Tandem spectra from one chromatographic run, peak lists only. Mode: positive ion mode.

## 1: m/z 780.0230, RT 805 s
strong (>30%): 780.0333
medium (5-30%): 729.4382 564.3744 107.0878 121.1079 751.8203 639.4872 653.4645 455.6777 536.0966 751.8436 297.2052 177.1163 748.1265

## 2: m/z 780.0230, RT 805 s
strong (>30%): 237.9167 107.0749 349.2682 562.3819 117.0944 283.1616 644.4166 403.9742 600.4331 717.4994 95.0847 468.4469 573.3082 323.2889

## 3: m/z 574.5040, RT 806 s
strong (>30%): 276.2785 538.5062 556.5184 545.5286 259.2400
medium (5-30%): 280.2671 276.2685 238.2326 510.5130 277.2745 238.2191 483.4485 280.2766 563.8199

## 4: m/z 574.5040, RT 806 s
strong (>30%): 280.2674 276.2701 556.5002 263.2404
medium (5-30%): 147.1150 187.1454 538.4903 538.5067 261.1511 479.4371 526.5155 321.2249 257.2124 441.4388

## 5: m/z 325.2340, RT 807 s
strong (>30%): 114.0937 269.1196 177.1327 281.1171 293.9898 163.1492 238.0298 184.1139 285.1102 134.0671 200.0560 295.1371 135.0403 144.0798

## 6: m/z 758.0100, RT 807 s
strong (>30%): 758.0168
medium (5-30%): 673.5931 415.0266 695.5338
weak (<5%): 351.3071 434.3913 600.3109 418.3119 119.0889 194.1297 633.4841 606.0693 723.9908 633.4208

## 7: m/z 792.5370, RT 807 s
strong (>30%): 792.5432
medium (5-30%): 764.5650 708.1785 695.4459 94.0765 720.3647 757.5090 221.1430 733.5950
weak (<5%): 691.3500 503.2362 665.4210 173.1228 546.3738

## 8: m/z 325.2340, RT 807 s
strong (>30%): 143.0842 284.2984 239.1744 258.1749 282.1420 283.1443 164.0762 252.0864 295.1237 325.2339 74.0955
medium (5-30%): 133.0705 244.0621 297.1523

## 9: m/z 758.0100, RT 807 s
strong (>30%): 758.0142
medium (5-30%): 712.8245 213.0455 177.1168
weak (<5%): 731.4242 427.1004 169.1296 307.8303 440.3276 723.5539 508.5120 281.0607 419.8206 670.4973

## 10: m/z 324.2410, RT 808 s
strong (>30%): 279.1232 251.9640 254.1330 150.0620 169.0005 205.0454 227.0819 97.1024 80.0281 227.1591 246.1918 186.1237 241.0902 166.1617

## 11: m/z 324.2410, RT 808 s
strong (>30%): 324.2413 266.1998 123.1175 186.1302 225.1206 233.1964
medium (5-30%): 133.1083 253.1371 182.1017 266.1909 135.0862 225.1567 281.1606 208.9819

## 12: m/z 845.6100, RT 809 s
strong (>30%): 845.6022
medium (5-30%): 699.5584 700.4288 764.9561 778.5789 462.3170 361.8062 173.1645 422.2304 124.0827
weak (<5%): 299.1967 602.7593 612.4288 650.3901

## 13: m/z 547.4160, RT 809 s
strong (>30%): 547.4222 210.1838
medium (5-30%): 210.2012 234.1726 312.3119 431.2683 227.2129 506.3241 307.2457 204.0960 351.2566 305.1426 306.1418 389.1747

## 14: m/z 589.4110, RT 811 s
strong (>30%): 589.4143
medium (5-30%): 571.4515 235.2110 439.2722 499.3483 249.1275 327.2846 555.3455 74.0971 289.1227 417.1468 502.4746 505.4154 516.2753

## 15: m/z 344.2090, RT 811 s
strong (>30%): 205.0819 72.0451 302.0803 176.1027 105.0678 237.2216 93.0676 219.1735 237.9936 133.1020 257.1473 315.1985 81.0735 329.1280

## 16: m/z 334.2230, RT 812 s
strong (>30%): 304.2115 277.0865 305.1184 176.0433 305.2110 79.0551 167.9922 177.0640 208.1087 327.9719 235.1265 277.1857 95.0542 249.1224

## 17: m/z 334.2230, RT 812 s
strong (>30%): 125.0672 290.1166 196.1046 147.0243 219.1662 234.1382 163.1311 172.1210 148.0980 264.1881 277.1577 291.1217 305.1212 124.0880

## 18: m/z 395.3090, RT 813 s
strong (>30%): 354.3754
medium (5-30%): 355.3795
weak (<5%): 277.2880

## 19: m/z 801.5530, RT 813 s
strong (>30%): 219.1692 299.1826 574.9027 220.1825 677.5067 677.4703 794.6017 397.2019 756.8740
medium (5-30%): 272.7359 293.2090 486.3673 493.4703 528.3437

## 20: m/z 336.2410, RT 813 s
strong (>30%): 238.1592 128.0610 99.0482 237.1568 293.2093 309.2641 221.1201 223.1352 65.0359 322.0728 196.1113 319.2166 307.6883 123.1183

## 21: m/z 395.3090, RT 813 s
strong (>30%): 354.3741
medium (5-30%): 355.3789 354.3960 186.1332
weak (<5%): 192.1927

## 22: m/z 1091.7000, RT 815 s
strong (>30%): 685.3532 750.5953 761.3620 1019.7546 920.5062

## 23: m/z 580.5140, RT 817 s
strong (>30%): 562.5258 282.2779 300.2927
medium (5-30%): 563.5317 282.2884 264.2698 563.5117 562.5513 245.2306 318.3055 287.2405 280.2559 545.4986 318.2948

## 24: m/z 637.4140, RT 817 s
strong (>30%): 637.4186
medium (5-30%): 199.1570 597.5661 111.1206 299.2100 100.1171 371.1891
weak (<5%): 281.2419 259.1593 436.0511 575.4589 452.7916 610.4946 184.1456

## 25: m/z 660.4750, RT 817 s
strong (>30%): 214.1916 259.1574 492.2907 503.2996 448.3412 505.4612 129.0156 376.1767 483.3121 116.0799 215.0894 344.2252 284.2328 188.2074

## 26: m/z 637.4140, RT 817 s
strong (>30%): 421.2455 327.1478 549.0266 621.4592 117.0951 349.2548 336.1552 602.4794 619.4116
medium (5-30%): 581.3112 581.4023 175.1479 149.0965 553.3975

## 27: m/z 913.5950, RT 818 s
strong (>30%): 913.5875
weak (<5%): 795.7827 841.5131 143.0685 400.2983 739.9487 294.1809 821.0215 185.1148 830.9218 398.9960 440.8902 910.2202 223.1156

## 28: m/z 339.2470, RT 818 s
strong (>30%): 187.0430 255.1042 163.1506 241.0936 69.0667

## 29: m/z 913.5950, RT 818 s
strong (>30%): 913.5916
medium (5-30%): 188.1756
weak (<5%): 173.1154 790.6433 831.0466 565.3488 179.1843 416.3152 600.4788 626.2925

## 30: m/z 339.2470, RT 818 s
strong (>30%): 240.0937 264.1306 311.1748 337.2771 156.1391 137.0571 87.0303 97.1041 228.0713 297.1389 239.1564 254.0988 221.1132 241.0850

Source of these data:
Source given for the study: cover crops
Preparation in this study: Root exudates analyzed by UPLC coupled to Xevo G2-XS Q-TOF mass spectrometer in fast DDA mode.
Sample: material: root exudate
Study: CoverCrop RootExudates LCMS/MS DDA
